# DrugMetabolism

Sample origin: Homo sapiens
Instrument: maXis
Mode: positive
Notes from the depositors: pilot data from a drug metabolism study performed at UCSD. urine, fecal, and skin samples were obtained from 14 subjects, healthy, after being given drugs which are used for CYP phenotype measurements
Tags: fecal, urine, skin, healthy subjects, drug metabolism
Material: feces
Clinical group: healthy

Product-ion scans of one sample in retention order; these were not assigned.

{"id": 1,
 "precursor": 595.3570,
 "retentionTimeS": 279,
 "mz": [595.356,593.380,592.873,592.348,584.869,584.364,407.203,291.232,254.143,247.204,232.129,221.138,210.118,199.125,177.111,166.089,165.088,155.097,133.083,124.078,89.057,85.097],
 "relInt": [100,5,5,3,1,1,1,2,1,1,1,2,1,2,4,1,1,2,4,1,3,1]}

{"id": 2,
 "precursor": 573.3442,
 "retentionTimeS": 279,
 "mz": [573.343,571.361,571.004,570.850,570.668,570.335,563.353,562.854,562.351,499.777,292.240,291.237,276.155,247.206,221.139,177.111,165.089,155.098,133.084,102.062,89.055,87.038],
 "relInt": [100,3,1,3,1,3,1,1,1,2,1,1,1,2,2,3,2,1,3,1,4,1]}

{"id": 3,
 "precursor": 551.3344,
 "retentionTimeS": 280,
 "mz": [551.330,549.349,548.850,548.321,540.835,291.235,265.162,254.141,243.153,232.133,221.136,199.124,177.111,166.092,165.090,134.085,133.084,121.064,102.064,89.056,87.040,85.098],
 "relInt": [100,3,3,4,1,2,1,1,1,1,2,1,4,1,2,1,5,2,2,5,1,2]}

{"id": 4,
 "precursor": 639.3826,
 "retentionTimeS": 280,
 "mz": [639.382,637.412,636.907,636.370,629.388,628.891,407.204,309.191,291.231,265.164,247.205,221.138,210.114,209.115,177.110,165.091,155.097,144.072,133.086,89.055,87.039,85.098],
 "relInt": [100,4,5,3,1,2,1,2,3,1,2,4,1,1,4,1,2,2,3,4,1,2]}

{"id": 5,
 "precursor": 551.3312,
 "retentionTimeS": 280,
 "mz": [551.330,549.353,548.846,548.324,540.840,540.340,477.766,477.270,291.231,265.166,247.205,243.150,221.136,209.114,177.112,166.085,165.084,155.097,133.084,121.061,89.056,85.095],
 "relInt": [100,3,5,2,2,2,1,1,2,1,2,1,2,1,4,1,1,1,4,2,3,1]}

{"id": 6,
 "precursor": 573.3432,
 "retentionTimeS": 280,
 "mz": [573.344,571.670,571.349,571.000,570.836,570.669,570.331,562.849,451.233,291.233,265.162,247.210,221.138,199.126,188.100,177.109,165.091,144.074,133.083,124.076,121.061,89.056],
 "relInt": [100,1,4,3,3,4,2,1,1,1,2,1,1,1,1,3,1,1,3,1,2,1]}

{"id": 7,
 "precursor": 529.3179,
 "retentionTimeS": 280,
 "mz": [529.317,527.338,526.972,526.818,526.650,526.310,518.325,433.240,311.205,291.233,254.146,247.203,221.140,199.123,177.112,165.092,155.096,133.082,124.075,89.055,85.098,80.052],
 "relInt": [100,3,2,4,1,3,2,1,2,2,2,1,3,1,3,2,2,3,2,3,2,1]}

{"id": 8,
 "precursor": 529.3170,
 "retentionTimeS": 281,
 "mz": [529.315,527.645,527.315,526.978,526.805,526.644,518.307,451.225,405.225,333.208,311.197,247.208,233.078,221.156,211.060,210.118,199.122,177.112,155.098,133.084,124.079,89.055],
 "relInt": [100,4,8,3,2,10,2,1,1,2,1,2,2,1,1,1,2,2,1,9,3,3]}

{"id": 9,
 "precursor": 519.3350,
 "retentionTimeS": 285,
 "mz": [519.334,517.371],
 "relInt": [50,100]}

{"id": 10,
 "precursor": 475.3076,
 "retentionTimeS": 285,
 "mz": [475.307,473.346,472.301,177.112,133.084,89.058],
 "relInt": [73,100,2,3,5,3]}

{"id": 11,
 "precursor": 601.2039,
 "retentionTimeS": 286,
 "mz": [601.206,599.357,598.391,598.284,597.389,596.419,595.794,583.434,539.053,519.344,479.171,417.258,415.252,400.220,382.095,381.096,309.189,254.152,247.207,234.081,233.086,221.139],
 "relInt": [100,1,2,1,2,1,1,1,1,1,5,1,1,1,2,5,1,1,1,1,3,1]}

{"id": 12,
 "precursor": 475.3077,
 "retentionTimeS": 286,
 "mz": [475.306,473.346,472.797,221.138,177.106,155.098,133.085,89.053],
 "relInt": [100,83,3,2,2,3,5,2]}

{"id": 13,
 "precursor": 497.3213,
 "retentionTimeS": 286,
 "mz": [497.320,494.818,494.311,486.825,486.330,439.258,394.654,373.075,350.715,327.197,283.179,257.213,221.136,177.139,177.106,146.088,134.088,133.084,124.077,113.132,91.070,89.055],
 "relInt": [100,5,2,1,1,1,1,1,1,2,1,1,1,1,2,1,1,9,1,1,1,3]}

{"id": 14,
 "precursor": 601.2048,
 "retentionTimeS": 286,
 "mz": [601.204,599.451,598.482,597.384,583.442,579.320,541.678,541.333,494.173,479.161,452.712,443.253,382.102,381.095,309.194,261.111,234.082,233.076,183.094,177.120,146.091,133.084],
 "relInt": [100,1,1,1,1,1,1,1,1,3,1,1,2,9,1,1,1,4,1,1,1,1]}

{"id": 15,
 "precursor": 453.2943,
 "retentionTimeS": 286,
 "mz": [453.292,451.368,450.786,450.294,442.311,437.302,413.184,404.192,369.339,351.199,329.184,296.696,283.173,205.043,177.112,169.051,167.083,133.085,124.075,102.064,89.056,85.098],
 "relInt": [100,2,3,2,1,1,1,1,1,2,1,1,1,1,4,1,1,6,1,1,4,3]}

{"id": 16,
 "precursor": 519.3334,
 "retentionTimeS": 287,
 "mz": [519.332,517.371,516.847,516.341,243.152,221.141,188.104,177.110,124.077],
 "relInt": [100,86,5,2,2,2,2,3,2]}

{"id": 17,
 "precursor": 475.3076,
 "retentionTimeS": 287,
 "mz": [475.307,473.346,472.824,472.301,464.307,243.152,177.111,133.084,89.056],
 "relInt": [100,46,1,2,1,1,2,3,2]}

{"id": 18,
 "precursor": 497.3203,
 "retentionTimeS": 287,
 "mz": [497.319,495.409,495.308,494.814,494.310,395.228,327.210,301.220,283.176,254.144,235.188,188.104,177.104,166.089,164.100,155.099,133.083,131.068,122.068,117.087,89.056,85.098],
 "relInt": [100,1,2,1,3,1,1,1,1,1,1,1,1,2,1,1,3,1,1,1,3,1]}

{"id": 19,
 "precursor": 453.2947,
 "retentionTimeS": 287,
 "mz": [453.293,451.351,451.320,451.286,450.785,450.288,442.306,351.218,351.187,283.180,269.228,265.165,191.005,177.112,177.088,166.091,164.104,134.087,133.084,113.129,89.057,85.096],
 "relInt": [100,1,1,1,2,3,1,1,1,1,1,1,1,2,1,1,1,1,5,1,2,2]}

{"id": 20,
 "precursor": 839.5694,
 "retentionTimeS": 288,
 "mz": [839.570,836.608,835.621],
 "relInt": [100,1,1]}

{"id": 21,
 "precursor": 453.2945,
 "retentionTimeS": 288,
 "mz": [453.294,451.302,451.249,450.783,450.290,351.191,334.194,309.210,283.186,265.166,264.093,234.139,221.140,188.103,177.110,166.094,155.098,149.056,133.086,124.079,89.056,85.095],
 "relInt": [100,1,1,4,1,1,1,1,1,1,1,1,1,1,1,1,1,1,3,1,3,1]}

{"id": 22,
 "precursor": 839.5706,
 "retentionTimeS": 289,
 "mz": [839.569,837.563,836.627,835.620,133.083],
 "relInt": [100,1,1,2,1]}

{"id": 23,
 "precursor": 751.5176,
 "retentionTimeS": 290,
 "mz": [751.517,751.381],
 "relInt": [100,1]}

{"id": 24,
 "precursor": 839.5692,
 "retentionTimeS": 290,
 "mz": [839.569,837.620,837.557,836.623,835.609,819.600],
 "relInt": [100,1,1,1,2,1]}

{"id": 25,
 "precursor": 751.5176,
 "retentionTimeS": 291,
 "mz": [751.518],
 "relInt": [100]}

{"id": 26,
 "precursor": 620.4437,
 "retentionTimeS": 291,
 "mz": [620.443,558.017,540.008,477.986,475.993,413.976,393.970,289.939],
 "relInt": [100,2,8,3,2,3,2,2]}

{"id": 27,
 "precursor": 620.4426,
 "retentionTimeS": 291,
 "mz": [620.443,558.015,540.005,477.992,415.973,393.974],
 "relInt": [100,3,5,2,2,2]}

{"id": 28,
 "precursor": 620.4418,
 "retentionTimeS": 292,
 "mz": [620.443,558.022,540.006,477.991,475.996,413.977],
 "relInt": [100,3,8,2,2,3]}

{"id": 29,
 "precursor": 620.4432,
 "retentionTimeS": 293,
 "mz": [620.443,558.019,540.008,477.987,413.979,393.970],
 "relInt": [100,3,7,2,2,2]}

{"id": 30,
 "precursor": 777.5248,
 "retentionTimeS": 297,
 "mz": [447.241,446.234,445.233,389.166,357.287,356.285,355.283,315.097],
 "relInt": [7,21,100,3,4,15,88,3]}

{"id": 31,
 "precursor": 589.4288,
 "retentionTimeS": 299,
 "mz": [589.428,587.551,587.417,587.369,587.322,565.012,543.268,507.009,490.459,476.695,430.189,429.375,412.364,410.358,393.354,333.719,327.182,165.076,163.075,123.056,112.017,107.068],
 "relInt": [100,2,2,2,1,2,1,1,2,1,2,2,1,1,1,2,2,1,1,2,2,2]}

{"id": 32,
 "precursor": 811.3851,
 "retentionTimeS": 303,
 "mz": [809.558,809.490,809.422,807.462,719.481,571.576,549.378,499.274,499.242,498.279,497.278,461.325,417.189,409.943,348.200,341.087,337.104,234.131,184.072,177.121,173.059,151.110],
 "relInt": [59,4,6,4,5,4,4,7,6,18,100,4,4,4,5,4,6,4,5,4,3,4]}

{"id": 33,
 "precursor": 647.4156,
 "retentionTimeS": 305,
 "mz": [647.414,645.677,644.996,644.945,644.884,630.304,622.030,607.006,437.284,417.323,408.188,399.297,338.105,337.105,331.264,331.138,330.240,329.196,300.182,275.239,272.913,149.061],
 "relInt": [48,4,4,5,5,3,4,3,3,4,3,3,14,100,4,3,4,3,4,3,4,4]}

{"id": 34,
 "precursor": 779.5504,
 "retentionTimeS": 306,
 "mz": [779.547,777.442,776.520,775.538,745.053,721.368,664.432,622.765,599.466,597.400,569.313,471.355,451.276,415.212,370.839,346.114,337.102,317.141,308.256,297.227,273.041,249.958],
 "relInt": [100,12,9,11,9,6,8,6,6,6,6,8,16,8,11,6,9,6,6,7,6,7]}

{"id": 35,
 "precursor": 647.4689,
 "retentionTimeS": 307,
 "mz": [647.472,645.428,644.956,644.439,588.545,570.310,520.029,517.968,487.345,483.347,468.418,464.368,438.237,379.250,366.142,343.308,338.105,337.105,335.257,193.078,163.145,113.130],
 "relInt": [77,7,5,4,3,4,4,5,3,3,3,4,5,3,3,3,9,100,3,4,3,4]}

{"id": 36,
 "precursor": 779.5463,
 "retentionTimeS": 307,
 "mz": [779.555,777.560,777.482,776.589,746.858,701.397,589.444,552.613,499.384,474.330,465.259,465.192,439.323,435.246,412.162,388.172,331.216,289.997,284.177,229.074,177.110,173.122],
 "relInt": [100,7,6,6,7,6,6,8,9,6,6,12,6,6,8,6,8,10,8,6,5,7]}

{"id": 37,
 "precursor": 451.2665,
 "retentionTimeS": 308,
 "mz": [451.271,449.331,436.371,435.375,431.250,423.205,421.733,389.054,385.156,365.146,337.104,332.231,287.235,266.178,225.116,217.142,205.150,187.138,143.071,114.089],
 "relInt": [100,5,4,3,4,3,4,3,4,4,4,4,3,4,4,4,3,4,3,4]}

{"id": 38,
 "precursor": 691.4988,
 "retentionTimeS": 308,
 "mz": [691.498,689.486,689.405,669.397,669.086,645.010,637.824,632.416,619.274,531.398,521.202,514.215,475.383,365.133,347.218,337.104,285.246,272.244,245.133,220.867,154.084,147.046],
 "relInt": [100,7,6,4,4,5,4,4,4,5,6,6,5,5,4,12,4,4,5,4,8,4]}

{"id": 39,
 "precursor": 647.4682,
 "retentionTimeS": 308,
 "mz": [647.468,645.453,645.401,644.458,644.390,644.008,638.436,613.331,604.496,568.279,516.502,481.265,459.385,418.320,376.158,338.109,337.105,200.135,183.079,181.118,157.061,149.061],
 "relInt": [53,4,3,4,4,5,3,3,4,3,4,3,3,3,3,12,100,3,3,3,3,3]}

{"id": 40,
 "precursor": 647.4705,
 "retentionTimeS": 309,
 "mz": [647.470,645.607,645.446,645.396,644.955,644.462,628.376,571.748,549.646,548.304,537.845,482.856,400.224,399.326,392.212,365.176,338.106,337.105,337.048,233.109,162.108,121.095],
 "relInt": [100,3,7,3,3,6,4,4,4,4,4,4,3,3,3,3,8,89,6,3,3,4]}

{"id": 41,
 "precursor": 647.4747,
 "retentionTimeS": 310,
 "mz": [647.472,645.464,645.387,645.340,644.473,644.420,644.017,639.151,638.916,616.268,563.192,560.109,463.373,366.124,363.115,338.123,337.106,315.196,309.128,267.120,255.018,227.123],
 "relInt": [90,6,3,4,3,5,7,6,3,4,3,3,5,4,4,9,100,3,3,3,3,3]}

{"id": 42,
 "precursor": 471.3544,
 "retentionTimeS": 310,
 "mz": [469.374,469.296,454.347,453.334,435.248,426.344,419.387,415.274,413.050,402.156,383.331,333.187,287.202,251.152,250.965,235.971,230.122,229.158,223.151,173.094,151.152,121.100],
 "relInt": [17,19,49,100,19,52,20,17,23,18,17,17,19,19,19,27,19,19,24,19,16,21]}

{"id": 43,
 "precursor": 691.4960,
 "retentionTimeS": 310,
 "mz": [691.496,689.448,689.199,688.476,667.543,644.983,563.495,512.425,510.419,451.233,395.383,338.111,337.101,323.148,305.063,299.258,283.168,216.918,207.098,129.087,124.989,80.945],
 "relInt": [100,13,5,10,5,6,5,5,10,4,5,4,9,4,4,6,5,4,8,7,4,4]}

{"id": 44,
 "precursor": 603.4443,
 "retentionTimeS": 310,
 "mz": [603.446,601.480,601.421,601.278,600.366,575.283,551.675,538.390,528.300,515.161,453.222,439.354,438.307,435.286,403.045,292.198,291.197,289.196,270.176,221.146,127.029,121.101],
 "relInt": [100,4,12,3,3,3,2,3,3,3,2,2,3,2,2,3,3,2,3,2,3,2]}

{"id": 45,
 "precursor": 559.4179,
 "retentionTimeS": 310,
 "mz": [559.420,557.390,557.328,557.155,556.897,556.385,556.341,538.405,501.205,499.389,443.313,340.177,333.267,309.217,289.142,281.092,245.138,202.100,176.053,171.118,163.075,123.078],
 "relInt": [100,6,6,4,5,8,3,6,4,3,5,4,5,5,3,6,5,4,3,7,3,3]}

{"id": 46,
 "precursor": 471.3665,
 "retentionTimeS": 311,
 "mz": [471.366,469.383,469.342,469.300,455.354,454.368,453.341,452.370,452.335,440.232,434.308,432.344,426.324,389.673,353.272,331.188,273.191,271.166,247.199,189.164,151.937,125.092],
 "relInt": [100,3,4,4,5,4,4,3,3,4,3,5,3,4,4,3,3,4,2,8,3,3]}

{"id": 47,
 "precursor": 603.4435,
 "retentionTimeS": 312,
 "mz": [603.446,601.842,601.402,601.292,600.418,589.434,578.339,576.020,465.332,440.280,412.325,395.313,372.196,365.139,338.110,336.799,323.151,297.248,296.163,265.252,221.087,85.097],
 "relInt": [100,3,3,4,10,3,4,3,5,3,4,3,4,3,4,3,5,3,4,4,4,4]}

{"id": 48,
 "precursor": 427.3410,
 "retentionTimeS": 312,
 "mz": [427.338,425.178,413.324,410.337,385.254,356.172,354.005,338.146,336.335,333.143,331.267,327.274,295.224,291.861,267.208,265.136,231.085,219.125,146.068,95.082],
 "relInt": [100,3,4,3,4,4,4,3,4,4,5,3,3,3,3,3,3,3,6,6]}

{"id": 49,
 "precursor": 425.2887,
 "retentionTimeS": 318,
 "mz": [425.286,423.256,423.196,412.015,405.276,382.279,378.280,366.136,365.152,353.980,349.237,347.257,326.309,265.254,259.040,215.023,205.191,181.987,149.049,149.030],
 "relInt": [100,2,2,2,2,3,2,3,4,2,2,2,2,2,2,2,2,2,3,3]}

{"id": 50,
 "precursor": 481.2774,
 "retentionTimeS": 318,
 "mz": [481.277,479.385,462.358,461.357,444.386,444.351,443.353,443.314,442.288,426.214,425.362,403.324,401.339,371.323,361.914,361.284,343.305,316.305,283.188,264.952,264.154,127.046],
 "relInt": [100,17,10,18,6,15,13,9,6,9,10,11,14,7,6,6,8,8,6,7,6,10]}

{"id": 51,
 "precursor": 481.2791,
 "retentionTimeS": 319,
 "mz": [481.277,479.352,479.268,467.494,466.402,461.368,444.366,443.355,443.310,442.278,426.339,425.348,398.351,313.253,257.224,221.116,219.042,189.088,185.115,133.083,109.099,89.063],
 "relInt": [100,5,21,5,9,10,7,13,9,6,13,5,5,5,5,5,5,5,5,6,7,6]}

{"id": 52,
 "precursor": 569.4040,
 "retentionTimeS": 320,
 "mz": [569.408,567.389,566.634,566.415,566.340,554.461,549.448,537.397,532.169,505.810,500.209,440.192,393.352,383.294,337.103,267.845,193.083,187.075,175.004,163.070,161.130,157.098],
 "relInt": [100,12,6,13,8,7,9,6,8,6,6,6,9,7,7,7,6,8,6,6,9,7]}

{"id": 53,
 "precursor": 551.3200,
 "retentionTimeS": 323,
 "mz": [551.319,549.353,549.301,548.337,547.539,515.300,491.319,478.208,473.307,463.382,451.246,449.256,429.995,421.179,404.970,381.209,365.126,348.207,337.107,310.319,261.110,133.090],
 "relInt": [100,5,7,4,3,3,7,6,4,3,3,4,4,5,4,3,4,3,5,4,7,4]}

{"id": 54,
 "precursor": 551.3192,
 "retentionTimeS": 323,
 "mz": [551.320,549.440,549.370,549.304,548.054,537.059,520.309,489.929,477.246,471.042,449.254,443.278,431.271,394.191,338.108,307.019,296.882,296.334,271.257,255.211,183.210,147.084],
 "relInt": [100,2,2,5,2,2,2,2,3,2,2,2,2,1,1,2,1,2,1,1,2,1]}

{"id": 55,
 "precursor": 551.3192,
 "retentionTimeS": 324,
 "mz": [551.317,549.388,549.301,548.391,546.759,515.390,504.356,493.287,491.512,480.240,423.339,393.232,358.108,356.080,349.200,317.013,298.162,289.104,252.058,183.101,102.061,99.082],
 "relInt": [100,7,18,2,2,2,4,2,2,2,2,2,2,3,2,2,3,2,3,2,2,4]}

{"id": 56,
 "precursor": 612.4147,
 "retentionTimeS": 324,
 "mz": [612.417,610.007,609.848,609.456,608.899,601.923,591.934,591.503,567.417,551.458,550.439,423.359,411.402,411.365,394.351,393.347,310.105,298.134,295.228,287.158,238.014,173.060],
 "relInt": [100,7,9,16,7,6,5,7,5,7,7,9,5,6,7,10,7,5,7,6,6,6]}

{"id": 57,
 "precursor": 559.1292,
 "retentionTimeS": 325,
 "mz": [559.132,557.448,557.366,557.218,556.859,556.313,540.331,539.237,498.012,459.348,395.188,373.087,372.104,371.108,356.086,337.109,331.180,299.058,287.036,261.165,223.066,101.066],
 "relInt": [100,2,2,3,2,2,3,2,2,2,3,4,7,3,2,3,2,2,2,2,6,3]}

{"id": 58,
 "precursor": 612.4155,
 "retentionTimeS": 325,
 "mz": [612.409,610.460,610.399,610.338,595.408,574.490,545.309,539.370,538.161,356.079,337.104,310.193,284.264,283.258,259.090,247.236,224.055,211.104,189.109,186.123,149.139,113.120],
 "relInt": [100,7,16,9,7,9,7,8,7,7,7,11,8,11,9,6,7,8,6,8,6,7]}

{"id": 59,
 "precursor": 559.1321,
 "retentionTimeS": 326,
 "mz": [559.131,555.377,495.411,475.327,452.218,447.167,374.101,372.088,359.080,357.074,301.212,298.132,283.049,277.138,267.025,251.127,230.925,228.187,227.175,227.008,225.056,149.094],
 "relInt": [100,3,4,4,3,2,4,3,3,12,3,4,3,3,3,4,3,3,2,2,6,3]}

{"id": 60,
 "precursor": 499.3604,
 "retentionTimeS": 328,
 "mz": [499.363,497.379,497.276,483.586,481.315,451.737,442.733,441.198,419.317,415.112,409.698,381.295,359.280,349.174,316.977,308.259,251.029,217.082,209.067,199.155,180.142,85.062],
 "relInt": [100,7,20,4,3,4,3,5,3,3,2,7,3,3,4,3,3,3,2,2,3,4]}

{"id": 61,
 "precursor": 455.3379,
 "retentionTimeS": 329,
 "mz": [455.337,453.321,439.361,438.338,437.327,419.389,385.380,376.950,339.143,307.150,299.220,299.172,282.937,245.236,235.987,199.164,187.147,177.108,173.114,168.106,151.122,149.058],
 "relInt": [100,8,10,14,8,7,6,6,6,6,15,6,7,7,6,14,6,7,6,7,12,6]}

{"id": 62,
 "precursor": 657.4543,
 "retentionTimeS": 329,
 "mz": [657.455,655.492,655.431,636.474,620.232,555.300,509.453,439.208,407.314,377.202,357.195,350.729,338.110,323.231,307.108,262.147,249.139,247.210,231.215,217.110,182.120,163.075],
 "relInt": [100,4,5,6,5,4,5,5,4,7,4,6,8,5,4,6,4,4,4,5,5,5]}

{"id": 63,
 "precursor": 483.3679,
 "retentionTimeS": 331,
 "mz": [481.353,481.280,480.997,473.241,462.331,461.275,457.071,442.246,436.080,426.344,407.813,361.232,360.967,352.026,314.007,266.298,239.239,189.107,171.107,155.103,126.095,125.089],
 "relInt": [100,9,7,5,4,6,6,4,5,5,4,5,4,5,5,4,5,6,6,4,5,11]}
